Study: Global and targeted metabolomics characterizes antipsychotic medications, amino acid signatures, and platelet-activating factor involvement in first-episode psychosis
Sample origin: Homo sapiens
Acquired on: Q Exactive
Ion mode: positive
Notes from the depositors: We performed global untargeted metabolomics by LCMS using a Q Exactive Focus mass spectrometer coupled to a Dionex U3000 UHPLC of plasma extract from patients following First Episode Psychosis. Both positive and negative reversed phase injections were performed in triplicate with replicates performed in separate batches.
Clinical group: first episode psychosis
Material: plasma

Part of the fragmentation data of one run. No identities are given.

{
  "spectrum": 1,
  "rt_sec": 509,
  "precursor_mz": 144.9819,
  "peakList": [[56.9650, 36.60], [60.0445, 4.02], [62.9292, 100.00], [78.9969, 8.15], [84.9597, 21.12], [88.0757, 8.61], [97.0075, 81.15], [99.0439, 4.63], [101.0225, 4.57], [102.9699, 4.86], [121.9660, 31.52], [122.0192, 51.37]]
}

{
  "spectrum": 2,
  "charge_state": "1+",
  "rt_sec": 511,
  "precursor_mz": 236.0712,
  "peakList": [[56.9651, 100.00], [73.9914, 8.59], [146.1322, 6.13], [231.9952, 29.32], [236.0700, 6.60]]
}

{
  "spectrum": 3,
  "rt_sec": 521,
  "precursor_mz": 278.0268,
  "peakList": [[56.9651, 100.00], [73.9914, 4.55], [231.9950, 40.41], [236.0713, 6.67], [250.0059, 38.11], [255.0105, 5.33]]
}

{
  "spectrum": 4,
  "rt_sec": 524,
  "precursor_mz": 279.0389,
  "peakList": [[56.9651, 100.00], [68.8853, 4.53], [215.8640, 5.19], [231.9950, 32.84], [242.9258, 5.72], [250.0061, 33.47], [279.0394, 24.90]]
}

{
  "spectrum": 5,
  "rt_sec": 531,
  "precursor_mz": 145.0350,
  "peakList": [[56.9651, 32.67], [60.0446, 4.28], [62.9292, 100.00], [84.9596, 16.15], [88.0756, 11.82], [97.0076, 58.98], [102.9702, 8.49], [121.9660, 38.11], [122.0191, 51.81]]
}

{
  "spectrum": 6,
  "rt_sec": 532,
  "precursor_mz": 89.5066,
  "peakList": [[51.9784, 5.36], [55.9347, 99.85], [56.9651, 100.00], [72.9372, 51.07]]
}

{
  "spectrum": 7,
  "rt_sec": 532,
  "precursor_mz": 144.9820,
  "peakList": [[56.9650, 35.69], [62.9292, 100.00], [84.9597, 21.67], [88.0758, 5.33], [97.0075, 59.62], [102.9699, 4.69], [121.9662, 42.87], [122.0191, 59.38]]
}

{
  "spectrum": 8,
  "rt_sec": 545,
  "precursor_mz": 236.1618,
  "peakList": [[55.9346, 5.61], [56.9650, 100.00], [73.9914, 9.38], [231.9951, 27.49], [236.1618, 19.82]]
}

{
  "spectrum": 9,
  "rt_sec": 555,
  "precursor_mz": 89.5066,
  "peakList": [[55.9347, 100.00], [56.9651, 53.47], [57.9351, 7.41], [72.9370, 59.18]]
}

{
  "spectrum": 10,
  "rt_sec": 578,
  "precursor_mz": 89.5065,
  "peakList": [[55.9347, 100.00], [56.9650, 79.49], [57.9351, 7.05], [71.8787, 4.55], [72.9371, 57.57], [83.0189, 5.29]]
}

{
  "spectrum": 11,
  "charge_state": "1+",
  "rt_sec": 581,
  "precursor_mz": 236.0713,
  "peakList": [[56.9650, 100.00], [57.0625, 5.16], [73.9914, 6.96], [129.1445, 5.88], [198.1267, 6.18], [231.9948, 49.66]]
}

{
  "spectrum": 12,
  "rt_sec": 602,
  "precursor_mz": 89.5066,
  "peakList": [[55.9347, 84.38], [56.9651, 100.00], [62.9214, 5.10], [72.9371, 65.43]]
}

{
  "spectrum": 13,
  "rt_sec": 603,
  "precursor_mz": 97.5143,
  "peakList": [[55.9347, 17.42], [56.9650, 100.00], [72.9372, 15.31]]
}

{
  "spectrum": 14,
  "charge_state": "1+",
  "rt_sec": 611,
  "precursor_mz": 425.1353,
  "peakList": [[56.9653, 27.12], [86.0964, 6.70], [112.9420, 6.81], [281.1466, 8.67], [372.1943, 7.81], [425.1367, 100.00]]
}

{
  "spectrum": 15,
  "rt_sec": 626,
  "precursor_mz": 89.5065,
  "peakList": [[55.9347, 100.00], [56.9650, 64.21], [57.9350, 8.83], [72.9370, 64.26]]
}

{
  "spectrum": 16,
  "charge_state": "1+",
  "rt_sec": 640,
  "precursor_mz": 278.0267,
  "peakList": [[56.9651, 100.00], [73.9914, 5.05], [74.9754, 4.92], [231.9949, 46.83], [236.0712, 9.97], [250.0055, 49.51], [255.0107, 10.99], [273.0212, 6.70]]
}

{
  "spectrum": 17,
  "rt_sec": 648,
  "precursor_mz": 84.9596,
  "peakList": [[56.9650, 100.00], [74.3098, 5.26], [84.9596, 11.81]]
}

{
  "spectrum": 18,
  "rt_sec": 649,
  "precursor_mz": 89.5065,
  "peakList": [[55.9347, 95.56], [56.9651, 100.00], [57.9351, 11.57], [72.9371, 61.18]]
}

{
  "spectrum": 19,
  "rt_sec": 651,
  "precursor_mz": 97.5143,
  "peakList": [[55.9346, 12.41], [56.9651, 100.00], [72.9372, 10.35]]
}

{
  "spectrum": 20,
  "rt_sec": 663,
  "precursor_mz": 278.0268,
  "peakList": [[56.9650, 100.00], [74.9753, 4.90], [231.9949, 47.19], [236.0715, 10.14], [250.0055, 42.55], [255.0108, 8.71], [273.0214, 5.88]]
}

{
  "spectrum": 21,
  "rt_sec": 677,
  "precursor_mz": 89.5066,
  "peakList": [[55.9347, 100.00], [56.9651, 77.20], [57.9351, 32.03], [72.9371, 56.20]]
}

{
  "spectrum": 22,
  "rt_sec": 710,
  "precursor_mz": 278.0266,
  "peakList": [[56.9650, 100.00], [231.9952, 35.18], [236.0733, 4.06], [250.0050, 37.06]]
}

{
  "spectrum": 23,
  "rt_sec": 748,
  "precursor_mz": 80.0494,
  "peakList": [[53.0025, 100.00], [55.0180, 10.72], [56.9651, 26.71], [77.0022, 5.70], [80.0495, 44.56]]
}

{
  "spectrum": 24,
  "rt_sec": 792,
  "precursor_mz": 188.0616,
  "peakList": [[53.0026, 6.35], [55.0546, 4.43], [55.9348, 50.44], [56.9651, 100.00], [57.0702, 54.64], [59.9307, 7.53], [72.9371, 42.53], [90.9479, 10.40], [106.9046, 12.40], [148.9467, 5.60], [164.9846, 27.17]]
}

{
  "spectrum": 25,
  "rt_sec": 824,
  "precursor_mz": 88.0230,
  "peakList": [[53.0573, 14.08], [53.9391, 22.51], [54.9378, 73.66], [56.9651, 18.86], [70.0652, 100.00], [71.9405, 38.60], [88.0215, 27.32]]
}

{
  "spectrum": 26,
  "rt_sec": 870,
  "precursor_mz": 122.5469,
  "peakList": [[56.9651, 100.00], [60.0531, 4.40], [91.9224, 12.94], [113.0686, 6.54]]
}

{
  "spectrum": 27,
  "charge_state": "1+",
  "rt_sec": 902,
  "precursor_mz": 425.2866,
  "peakList": [[60.0810, 4.25], [85.0284, 27.88], [120.0883, 6.11], [241.7720, 5.76], [425.2868, 100.00]]
}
